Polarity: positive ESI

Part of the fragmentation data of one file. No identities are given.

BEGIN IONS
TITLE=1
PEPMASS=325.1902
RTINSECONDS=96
81.0700 6
160.0755 5
184.0748 5
186.9278 6
187.0011 7
247.0048 4
307.1790 9
325.1899 100
END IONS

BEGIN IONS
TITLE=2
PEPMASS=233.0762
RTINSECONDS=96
233.0762 100
END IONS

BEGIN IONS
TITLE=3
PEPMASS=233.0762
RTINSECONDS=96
61.0111 26
62.0189 56
84.9599 39
85.0285 26
150.9506 41
168.9613 45
177.0432 48
180.9839 48
194.0693 69
203.0741 100
223.9433 31
END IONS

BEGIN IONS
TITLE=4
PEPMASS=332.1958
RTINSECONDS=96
233.0762 20
332.1958 100
END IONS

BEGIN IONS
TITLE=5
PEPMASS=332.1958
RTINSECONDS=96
72.0811 35
85.0762 20
173.1280 13
177.0541 46
201.1228 17
233.1479 13
248.1277 19
332.1952 100
END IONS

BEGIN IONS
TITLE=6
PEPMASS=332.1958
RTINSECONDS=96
92.0253 36
177.0546 45
332.1959 100
END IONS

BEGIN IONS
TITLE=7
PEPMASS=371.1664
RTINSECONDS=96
169.1217 44
371.1664 100
END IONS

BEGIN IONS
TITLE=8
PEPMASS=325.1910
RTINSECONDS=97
81.0703 6
92.0259 5
160.0758 7
184.0758 5
186.9284 5
187.0020 9
198.0917 4
253.1330 4
307.1800 8
325.1909 100
END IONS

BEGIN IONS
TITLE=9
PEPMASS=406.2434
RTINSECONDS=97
406.2434 100
END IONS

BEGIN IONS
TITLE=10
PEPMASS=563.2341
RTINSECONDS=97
244.1542 100
245.1575 15
270.1334 28
563.2341 87
END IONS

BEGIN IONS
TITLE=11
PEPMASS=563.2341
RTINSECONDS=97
137.0459 100
401.1821 10
563.2293 18
END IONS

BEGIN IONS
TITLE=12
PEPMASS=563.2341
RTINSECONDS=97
92.0284 46
137.0457 100
563.2315 37
END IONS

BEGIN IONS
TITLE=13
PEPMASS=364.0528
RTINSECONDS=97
356.0667 41
357.0672 25
364.0529 100
END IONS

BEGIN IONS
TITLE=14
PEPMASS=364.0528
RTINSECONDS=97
79.0217 100
92.0287 31
149.0961 48
329.1585 21
END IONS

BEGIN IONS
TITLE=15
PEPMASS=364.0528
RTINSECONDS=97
79.0217 100
325.0436 15
END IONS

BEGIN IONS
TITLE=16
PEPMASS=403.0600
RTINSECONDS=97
79.0217 100
92.0276 16
103.0392 7
325.0462 8
364.0527 20
END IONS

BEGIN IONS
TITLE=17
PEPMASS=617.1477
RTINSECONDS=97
599.1322 23
617.1462 100
END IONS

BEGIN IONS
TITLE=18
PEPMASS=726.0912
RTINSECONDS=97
356.0667 3
357.0672 2
364.0529 7
365.0535 1
395.0740 27
396.0742 5
403.0601 5
404.0600 2
434.0813 1
435.0819 2
468.2438 1
595.1656 100
596.1691 29
597.1716 7
598.1734 1
614.1389 2
617.1477 9
618.1511 3
717.1435 1
726.0912 4
END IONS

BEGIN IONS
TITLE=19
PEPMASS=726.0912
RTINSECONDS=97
528.0341 100
END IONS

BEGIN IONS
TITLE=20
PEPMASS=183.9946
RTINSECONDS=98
62.0191 13
67.0548 14
79.0216 29
80.0499 4
81.0702 3
82.0655 5
95.0856 2
105.9801 2
108.0808 4
109.1012 3
114.9860 13
115.0521 3
115.9811 5
116.0599 6
122.0964 2
123.9913 32
134.9197 3
136.1120 2
144.9877 36
145.9828 3
150.9509 10
152.9302 3
153.9933 2
160.0754 4
163.0990 100
164.1022 5
168.9614 19
174.0549 2
END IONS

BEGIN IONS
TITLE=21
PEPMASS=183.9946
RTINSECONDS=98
61.0113 3
62.0191 19
67.0548 11
79.0216 50
80.0499 2
81.0702 3
82.0655 4
105.9804 4
108.0809 3
109.1015 3
114.9859 22
115.0523 2
115.9812 8
116.0598 6
123.9913 65
134.9197 5
135.0007 3
144.9877 81
145.9828 7
146.9811 2
150.9509 17
152.9300 3
153.9933 10
160.0752 3
163.0990 100
164.1023 5
168.9614 39
169.9631 2
END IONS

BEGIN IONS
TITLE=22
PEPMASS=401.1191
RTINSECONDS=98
401.1191 100
END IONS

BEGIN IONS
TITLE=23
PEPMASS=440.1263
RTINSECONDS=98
237.1115 14
362.1105 28
406.1031 15
408.1083 7
409.1053 65
410.1066 21
440.1263 100
END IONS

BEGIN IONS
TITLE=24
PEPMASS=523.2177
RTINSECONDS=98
523.2169 100
END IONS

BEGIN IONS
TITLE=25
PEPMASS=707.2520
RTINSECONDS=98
545.1986 14
707.2524 100
END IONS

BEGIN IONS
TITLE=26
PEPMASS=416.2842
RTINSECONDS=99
92.0246 73
92.0309 100
END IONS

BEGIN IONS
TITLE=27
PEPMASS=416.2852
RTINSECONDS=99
225.1485 64
263.0889 39
264.0874 11
283.0812 35
313.0956 29
356.0666 45
357.0671 44
373.0406 31
387.2013 100
388.2051 23
388.2539 52
391.1958 7
416.2852 65
END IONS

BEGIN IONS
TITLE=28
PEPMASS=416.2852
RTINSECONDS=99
89.0600 58
371.2268 70
416.2851 100
END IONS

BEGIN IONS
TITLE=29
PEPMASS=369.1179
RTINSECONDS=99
369.1178 100
END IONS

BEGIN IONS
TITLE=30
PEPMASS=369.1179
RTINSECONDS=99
145.0284 33
177.0544 100
END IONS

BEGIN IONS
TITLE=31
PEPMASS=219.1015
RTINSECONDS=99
219.1015 100
END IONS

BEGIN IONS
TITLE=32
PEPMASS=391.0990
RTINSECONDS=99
149.0230 63
391.0991 100
END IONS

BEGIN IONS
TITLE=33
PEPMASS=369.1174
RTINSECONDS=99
145.0281 33
177.0541 100
END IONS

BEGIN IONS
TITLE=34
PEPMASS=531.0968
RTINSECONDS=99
531.0967 100
END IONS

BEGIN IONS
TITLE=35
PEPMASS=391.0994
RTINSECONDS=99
149.0234 35
391.0992 100
END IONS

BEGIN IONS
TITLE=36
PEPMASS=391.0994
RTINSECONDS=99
149.0235 31
391.1004 100
END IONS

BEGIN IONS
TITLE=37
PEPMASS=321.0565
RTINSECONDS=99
278.1385 85
279.1421 14
282.0495 100
283.0475 15
321.0565 44
END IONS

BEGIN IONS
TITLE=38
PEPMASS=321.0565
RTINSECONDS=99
79.0217 23
84.9601 68
92.0297 6
102.9704 10
117.0335 6
134.9784 7
145.0282 28
152.9897 9
162.9735 32
164.9682 15
177.0545 53
180.9840 100
182.9791 43
198.9947 16
200.9911 10
222.9942 6
240.9859 15
242.9833 36
309.0320 20
END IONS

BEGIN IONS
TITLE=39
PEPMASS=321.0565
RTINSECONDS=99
79.0216 34
84.9601 78
92.0303 10
102.9703 10
117.0333 10
134.9785 10
145.0284 35
152.9893 10
162.9732 36
164.9696 18
177.0544 74
178.0576 8
180.9839 100
182.9790 44
198.9941 19
222.9950 12
240.9871 16
242.9830 36
309.0308 28
END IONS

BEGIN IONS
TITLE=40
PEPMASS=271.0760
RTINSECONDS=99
180.1018 97
271.0760 100
END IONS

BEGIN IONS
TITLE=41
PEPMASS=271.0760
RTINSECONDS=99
79.0218 100
176.9899 39
194.9995 36
232.0701 32
END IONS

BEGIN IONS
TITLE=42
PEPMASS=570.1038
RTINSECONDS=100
341.1862 7
345.1804 7
492.0892 21
493.0907 6
500.0763 11
501.0761 3
503.2379 25
504.2415 9
531.0967 48
532.0988 13
533.0988 2
533.2488 38
534.2523 10
535.2562 2
538.0828 2
539.0836 30
540.0848 11
541.0850 3
570.1038 100
END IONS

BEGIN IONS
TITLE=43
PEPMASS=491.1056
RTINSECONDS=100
375.0838 15
376.0858 5
406.1044 33
408.1086 9
409.1054 34
410.1068 9
452.0982 59
453.1010 5
491.1057 100
END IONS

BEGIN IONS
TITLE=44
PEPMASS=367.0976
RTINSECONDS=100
345.0840 30
367.0976 100
END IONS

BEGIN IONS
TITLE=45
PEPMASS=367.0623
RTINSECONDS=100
159.0068 100
261.0533 59
289.0491 20
END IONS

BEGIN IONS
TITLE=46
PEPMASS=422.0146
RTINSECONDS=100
361.0445 79
362.0473 15
367.0623 45
376.0109 11
377.0173 100
378.0213 21
379.0155 16
422.0146 60
END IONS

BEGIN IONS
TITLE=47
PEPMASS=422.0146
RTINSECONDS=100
92.0255 84
254.0052 100
END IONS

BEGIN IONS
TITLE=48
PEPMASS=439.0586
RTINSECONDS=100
361.0445 79
362.0473 15
367.0623 45
376.0109 11
377.0173 100
378.0213 21
379.0155 16
422.0146 60
423.0168 11
439.0586 90
END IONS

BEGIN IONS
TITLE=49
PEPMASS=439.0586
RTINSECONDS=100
92.0253 19
177.0223 35
195.0329 33
237.0263 27
255.0359 82
283.0309 100
301.0409 24
END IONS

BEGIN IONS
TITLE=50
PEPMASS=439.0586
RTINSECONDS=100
177.0223 44
195.0328 37
237.0258 44
255.0364 86
283.0305 100
301.0410 46
END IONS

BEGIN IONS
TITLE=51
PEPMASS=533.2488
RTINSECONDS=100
341.1862 18
345.1804 19
533.2488 100
END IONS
